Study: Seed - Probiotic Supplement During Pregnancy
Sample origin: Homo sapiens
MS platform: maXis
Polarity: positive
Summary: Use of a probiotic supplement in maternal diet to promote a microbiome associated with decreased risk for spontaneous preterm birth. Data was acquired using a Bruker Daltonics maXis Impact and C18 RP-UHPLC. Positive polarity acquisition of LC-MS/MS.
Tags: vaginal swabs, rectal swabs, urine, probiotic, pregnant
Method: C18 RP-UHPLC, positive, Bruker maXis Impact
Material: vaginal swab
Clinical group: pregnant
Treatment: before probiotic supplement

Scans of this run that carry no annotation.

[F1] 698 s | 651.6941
135.0010 9
158.9654 6
226.9522 12
337.1067 11
633.1516 5
649.4493 9
651.6923 100

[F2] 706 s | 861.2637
226.9475 6
687.4868 3
861.2623 100

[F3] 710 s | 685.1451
132.9879 16
135.0040 16
158.9634 21
226.9541 55
270.9703 15
447.2804 16
681.5565 100
681.7671 16
682.5622 89
683.4363 18
683.5735 27

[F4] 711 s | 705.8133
129.9901 10
158.9644 13
200.9540 10
216.9224 8
226.9510 22
265.9669 7
664.9679 7
686.8082 41
687.1343 56
687.4694 26
687.8051 24
705.8129 100

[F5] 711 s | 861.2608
90.9776 3
216.9243 4
218.9235 3
226.9531 6
861.2633 100

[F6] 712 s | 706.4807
90.9777 6
158.9640 10
226.9513 17
365.1387 6
686.7974 28
687.1405 25
687.4666 20
687.7997 8
688.1503 3
706.4826 100

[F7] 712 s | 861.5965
226.9496 10
270.9762 4
861.5962 100

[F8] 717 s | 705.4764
158.9640 14
200.9475 12
218.9174 12
226.9497 38
365.1364 14
686.8067 22
687.1213 24
705.4816 100

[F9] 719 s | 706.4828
216.9261 1
226.9474 1
688.1351 1
706.4827 100

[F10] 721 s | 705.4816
158.9637 25
200.9466 36
216.9238 60
226.9533 59
355.0695 26
365.1345 22
389.2592 22
705.4748 100
